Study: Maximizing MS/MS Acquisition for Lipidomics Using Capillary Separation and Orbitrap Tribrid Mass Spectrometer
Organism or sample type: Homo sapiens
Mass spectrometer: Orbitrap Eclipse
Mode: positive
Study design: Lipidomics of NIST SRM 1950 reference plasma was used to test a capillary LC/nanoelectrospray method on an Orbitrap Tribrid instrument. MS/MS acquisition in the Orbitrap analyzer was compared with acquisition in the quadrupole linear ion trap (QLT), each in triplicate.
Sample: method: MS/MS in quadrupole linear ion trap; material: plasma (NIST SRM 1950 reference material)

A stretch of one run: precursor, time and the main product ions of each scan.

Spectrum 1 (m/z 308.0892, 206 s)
56.9070	50
58.9850	55
73.0071	21
90.9600	19
101.0140	100
101.9460	8
114.9581	17
120.8890	18
122.0010	67
126.1410	10
129.0350	11
149.9641	7
151.0270	13
165.0150	8
165.9921	16
166.9261	41
174.0520	11
197.0470	8
213.2390	13
213.9560	37
226.1360	8
249.2500	19
251.0660	10
259.1960	7
259.9720	7
261.7220	17
291.0240	8
293.9990	8

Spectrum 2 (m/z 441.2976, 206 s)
59.0090	30
85.8791	13
99.0280	100
99.9870	50
102.1190	21
117.0760	33
134.8971	12
142.0731	9
143.0211	13
157.1251	8
199.7830	8
266.2910	11
276.7350	9
289.0360	7
299.9730	7
300.9270	30
301.2381	7
316.2560	14
319.2930	14
352.9970	34
355.7780	16
366.2040	6
371.3281	29
389.2391	15
393.6920	17
414.3430	9
424.4570	18
425.3170	7

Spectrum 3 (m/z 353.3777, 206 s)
54.9780	33
57.0270	88
67.0480	14
69.0270	69
70.9941	23
83.0481	46
97.0401	56
99.0181	100
99.8930	46
101.0670	30
111.0650	14
160.8800	12
169.2030	14
180.8270	10
187.1650	15
196.0760	13
209.1680	13
230.0310	14
247.1820	14
251.0300	17
271.3320	16
275.0321	11
283.2330	13
290.7740	10
293.0420	35
317.2010	11
335.1040	60
335.6720	16

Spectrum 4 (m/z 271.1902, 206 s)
54.9030	42
57.0150	58
68.9830	18
70.9660	35
80.9870	20
83.0420	17
85.0130	18
88.0950	47
95.1160	15
99.0760	28
99.9990	25
101.1320	24
102.1370	16
107.1061	13
109.0580	27
111.0841	25
117.0560	16
121.0160	14
130.1690	58
135.1351	18
142.1151	81
159.0280	13
171.0361	16
189.0631	14
225.2031	19
228.8430	100
243.1060	15
252.9311	32

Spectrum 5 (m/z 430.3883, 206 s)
56.9160	12
72.9130	37
89.0331	12
91.0260	63
98.9410	25
112.8771	12
139.1410	23
141.0901	14
148.9410	15
150.0600	12
167.0430	41
168.0730	27
184.9480	19
185.8990	19
204.1190	13
204.8610	12
208.9130	13
226.0521	16
246.9510	11
247.2831	11
254.9781	13
341.2500	14
342.1170	32
358.6810	12
359.1951	37
359.9310	100
360.2650	49
411.0590	14

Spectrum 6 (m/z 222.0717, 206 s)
72.9460	87
73.9600	62
74.9661	4
91.0711	100
92.0191	53
95.0830	5
96.0551	3
101.1320	2
104.9711	2
106.1081	2
137.1420	2
138.0421	2
140.0600	5
148.0780	4
151.9710	3
153.8290	2
161.0511	2
162.1210	4
166.1671	5
176.7960	2
178.9360	2
189.0851	2
194.2350	5
204.0460	83
204.9611	1
207.1920	3
207.8720	5
211.9701	1

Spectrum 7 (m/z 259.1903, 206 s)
54.9370	21
56.9930	30
71.0060	15
83.0380	14
86.9040	14
94.9901	38
99.0460	29
100.9641	42
111.0020	36
128.9591	78
135.0220	18
142.9880	17
147.1041	22
148.9190	15
156.0751	19
157.0640	20
158.9780	85
167.1090	27
175.0850	22
182.9560	14
185.0131	28
189.1350	25
203.1151	20
213.0280	100
214.9680	77
217.1460	32
230.8250	14
241.1560	28

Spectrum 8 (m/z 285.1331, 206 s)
54.9691	23
56.9571	40
62.8930	19
67.0170	12
71.0421	10
85.0270	22
88.0591	49
89.0640	22
90.0260	13
95.0880	22
97.1300	18
98.9540	89
109.1050	18
124.9420	17
142.0140	67
143.0530	48
144.0810	77
145.1731	9
159.0921	9
159.8820	79
160.9100	19
169.9690	9
171.9680	10
216.0260	26
225.1780	11
267.2391	14
269.0030	100
270.8900	15

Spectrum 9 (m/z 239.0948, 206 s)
44.9670	11
54.9761	5
56.9900	24
58.0140	6
68.8831	6
73.1060	30
73.8890	8
83.0040	12
86.0170	10
89.0130	11
91.0850	25
92.0010	10
96.9271	9
98.8761	6
102.9550	7
107.1440	8
111.0760	6
112.0250	6
124.0131	7
128.0460	5
130.1591	10
158.1400	13
195.1180	7
198.1790	5
212.0470	6
214.1511	6
222.0440	100
224.1210	5

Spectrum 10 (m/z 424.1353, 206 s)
71.0040	3
100.0721	7
101.0210	25
116.8871	5
138.9040	5
140.1830	3
159.1630	3
210.1531	12
210.9901	3
213.0891	5
218.7440	3
228.7360	16
229.0600	100
230.9690	3
239.9081	4
244.7260	3
256.2140	3
271.0291	77
282.0840	5
297.9340	4
329.9970	3
340.2140	3
343.1410	4
348.9410	14
349.2750	15
354.1370	4
383.4070	5
397.9370	3

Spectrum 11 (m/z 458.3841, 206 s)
70.9810	8
72.0280	8
91.0390	7
102.0080	7
127.1661	100
141.9380	7
152.9720	19
181.0950	36
199.0500	18
202.7750	12
203.2440	25
210.0381	24
213.0660	11
230.2841	8
240.7240	20
259.9960	9
304.1250	6
305.9810	7
326.3501	11
340.9800	10
344.3330	8
358.9640	20
369.2821	15
381.0790	10
387.2280	10
395.8860	8
396.3871	8
422.3091	8

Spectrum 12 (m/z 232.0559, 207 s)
54.9120	18
66.9300	11
69.0491	11
69.8940	18
83.1040	12
84.9161	12
90.9611	13
95.0470	16
97.0540	16
99.0470	41
100.0680	30
104.9081	46
108.9670	12
129.0060	10
133.0250	14
136.9121	24
145.9290	13
148.1271	11
150.0911	33
151.0210	14
158.0440	13
167.1760	12
176.1580	11
194.1420	22
204.1080	100
205.9941	30
215.0310	22
222.1011	11

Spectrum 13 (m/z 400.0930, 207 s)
54.9760	23
56.9390	56
70.9960	57
82.9140	44
86.0090	26
88.0510	50
98.9400	28
101.0930	50
111.0801	84
129.0480	82
142.0680	19
143.0580	34
192.1370	19
198.8700	45
199.1870	46
200.0881	62
207.0861	18
213.1211	56
214.0350	46
215.0430	85
241.1071	72
259.0220	100
314.0630	19
317.7360	22
337.3000	22
355.8121	27
372.0530	19
382.0370	28

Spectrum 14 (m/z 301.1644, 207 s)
54.9270	7
68.9341	13
71.0150	7
80.9151	7
82.9861	8
86.0520	10
98.9870	21
113.0630	31
126.1250	23
138.9521	14
145.1640	8
159.0701	10
189.1021	9
210.7960	13
211.0990	12
215.0660	24
216.0661	34
229.0861	8
241.9510	100
255.1350	22
257.0270	7
258.8900	8
260.0190	16
265.1250	9
273.1270	9
283.0320	34
284.7240	8
285.1811	14

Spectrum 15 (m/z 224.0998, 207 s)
54.9581	12
59.0411	15
73.0641	25
91.0471	38
91.9500	26
93.0561	22
94.0351	14
99.9471	35
105.1341	6
107.0621	8
109.1080	10
116.8971	6
129.9810	9
139.9950	13
142.1020	16
148.0821	13
148.9940	36
150.0180	100
154.0711	10
154.8371	6
159.9180	10
166.0091	8
168.0630	9
177.9920	9
179.8390	9
192.1410	7
195.9120	9
209.2380	6

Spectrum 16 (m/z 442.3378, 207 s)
99.0010	100
100.0721	45
109.1471	7
116.9450	5
159.0330	6
173.1280	7
185.1230	10
198.8951	7
201.9710	7
213.2201	7
229.0280	9
241.8600	12
244.0751	5
246.0451	5
254.8400	10
289.1900	5
295.0160	5
301.0751	6
323.2570	6
348.0630	7
353.0540	22
357.2301	12
371.1980	7
378.1750	6
389.1710	13
392.2040	10
414.1740	5
433.4371	7

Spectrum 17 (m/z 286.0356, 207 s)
54.9240	26
56.9490	8
62.9230	9
69.0410	39
71.0350	7
73.0080	9
81.0811	15
95.1171	11
99.0280	100
106.9900	7
109.1080	11
111.0561	28
116.9750	19
122.9981	6
124.9410	21
127.9051	8
160.9310	15
162.0870	17
171.8640	8
176.9950	8
191.1800	9
197.0760	6
213.1150	6
218.0750	17
220.0361	9
224.9111	12
269.0731	20
270.9611	9

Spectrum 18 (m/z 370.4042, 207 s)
56.9851	3
71.0111	4
73.0011	7
91.0670	7
92.1290	3
99.0760	2
111.0331	2
142.1280	3
149.0570	80
150.0300	56
167.0720	62
168.0831	41
225.0140	6
226.1811	5
227.1651	3
228.9601	2
264.1820	2
280.9971	7
281.8380	13
282.2080	4
283.0440	3
284.0021	9
298.1560	6
299.0960	40
300.0810	100
300.7281	4
324.3760	2
328.0890	11

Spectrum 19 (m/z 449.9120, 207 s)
72.9890	24
98.9910	100
126.1540	12
142.1070	45
149.8780	13
169.0851	13
179.0760	32
207.1290	27
209.0470	42
210.0630	13
211.0000	67
213.1130	17
223.1140	21
227.0130	22
236.8981	14
280.9830	16
284.9781	44
289.9120	18
321.0251	42
322.0950	12
326.9171	20
329.9670	13
345.9910	30
354.7200	14
355.0780	28
361.9990	23
381.3581	12
415.0330	41

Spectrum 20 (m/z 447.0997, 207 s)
56.9380	21
71.0540	18
72.9820	17
75.0820	6
91.0760	17
92.0210	3
93.0280	7
99.0100	44
100.0040	10
149.0721	100
167.0670	23
169.0280	5
223.1700	9
224.9900	11
226.0020	4
227.0671	6
240.9521	4
326.9370	4
341.8830	3
342.9641	15
357.8251	3
358.8450	20
359.2000	8
360.0510	12
360.9531	79
401.2331	3
431.0840	6
447.0941	9

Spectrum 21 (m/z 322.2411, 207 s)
57.0370	54
71.0810	32
82.0870	41
82.9881	22
84.0100	20
86.9290	19
88.9420	21
98.9310	21
123.1030	21
126.0620	37
129.8450	22
131.1160	26
132.1601	22
133.9950	21
135.1740	37
164.0271	19
164.9460	32
185.9530	23
193.8130	20
209.1770	27
217.9360	68
219.1451	21
287.1680	28
289.9430	24
293.1440	32
294.1630	37
303.8440	93
304.2210	100

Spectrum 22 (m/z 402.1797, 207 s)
54.9551	3
72.9921	8
81.0740	3
90.9970	8
99.0490	100
100.0420	35
128.9601	8
148.9771	10
149.9690	8
167.0681	12
168.0110	5
171.0880	13
185.0580	13
221.0970	20
222.0470	32
224.9720	48
226.0871	55
227.0011	7
228.0490	6
238.9730	18
240.0430	38
295.1200	16
295.7550	4
296.1241	49
299.0570	7
300.0880	17
313.1360	4
314.1000	12

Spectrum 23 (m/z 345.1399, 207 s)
98.9591	5
100.0690	3
111.1050	2
120.9681	3
123.0841	3
151.1460	2
164.0741	3
165.9000	4
173.1050	3
176.8490	3
183.9870	2
188.9881	3
191.0070	2
196.9261	2
201.1001	3
204.0361	47
215.1270	2
221.2391	2
222.1010	100
235.0811	3
254.9561	3
271.2410	2
284.3490	2
285.2200	2
303.1060	2
327.0430	5
327.4000	4
328.1070	4

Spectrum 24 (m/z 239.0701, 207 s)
56.9191	23
58.9580	7
69.0201	6
73.0350	40
80.9190	10
85.0640	5
89.0810	43
91.0220	59
97.0821	9
98.9801	5
104.9730	26
109.0670	9
111.1081	9
119.1180	7
121.0700	5
123.0820	18
125.0810	5
130.0421	5
133.1181	14
136.9490	7
142.8351	6
148.9700	6
150.8610	4
161.1121	6
163.1290	5
193.2030	6
210.9701	11
221.0031	100

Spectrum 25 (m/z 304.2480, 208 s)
44.9101	3
68.9530	42
70.8940	3
72.9990	11
80.9311	8
83.0390	3
84.0730	2
87.9060	5
94.9460	3
99.0981	29
100.9840	5
111.0730	100
113.0920	13
125.1671	2
140.9991	4
143.1190	10
144.1310	2
147.0220	3
199.1881	6
213.0951	2
215.0470	18
224.9050	5
233.7820	2
255.8661	2
257.9720	3
261.9140	2
268.0810	4
276.0271	2

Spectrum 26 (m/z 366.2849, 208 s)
56.9560	100
58.9010	81
81.1041	12
94.9900	7
99.0910	17
101.0041	68
107.0670	8
114.9180	14
125.1550	10
157.1171	59
185.8590	11
195.8500	8
206.1660	12
210.1930	8
227.9581	7
246.0820	15
247.3080	11
269.9690	12
275.8170	8
291.2080	8
295.9690	7
303.0831	7
308.2620	7
313.1371	14
319.9110	7
329.9500	14
331.1260	11
348.1551	38

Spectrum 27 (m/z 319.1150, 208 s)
56.9830	10
89.0250	8
98.9201	100
107.0690	17
109.0030	4
110.9760	6
112.9030	8
121.0701	15
134.9970	9
147.1280	12
149.0421	14
159.1590	7
162.9551	5
173.1980	5
179.0151	5
185.0890	8
203.0720	5
208.8100	7
219.9471	5
221.1580	7
231.2660	6
250.7980	5
259.0670	5
272.9450	7
273.2450	4
290.9000	6
301.1571	14
308.7771	12

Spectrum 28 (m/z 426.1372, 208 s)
56.9901	10
71.0841	14
81.0360	3
97.0260	2
111.0700	2
121.0871	12
139.1570	25
149.1100	3
157.0121	3
167.0610	2
185.1091	25
203.1810	100
203.9201	1

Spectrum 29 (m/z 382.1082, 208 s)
57.0160	14
59.0830	46
86.0061	11
86.9100	34
96.9180	24
101.0381	32
120.0340	10
141.8620	24
143.8851	12
161.8510	12
164.0720	72
173.1931	32
174.2020	12
209.9200	11
211.0861	21
223.9220	13
241.0340	100
245.0770	12
249.2000	10
258.9530	16
269.9850	11
290.0840	15
309.7541	18
315.1810	13
327.9021	12
329.0301	19
363.8811	32
365.1430	14

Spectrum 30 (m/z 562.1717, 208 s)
141.1380	13
178.2000	13
213.9380	13
260.8951	11
268.8831	100
286.7420	15
287.2240	36
328.8871	31
329.3940	12
332.2171	12
339.2610	15
346.3480	12
346.8820	49
366.7570	19
378.2960	23
393.0470	11
399.0670	12
402.9240	18
406.1390	16
458.1810	16
463.4160	12
490.7240	16
499.2690	18
503.0150	13
511.9610	12
521.1520	36
527.3890	16
548.2530	21
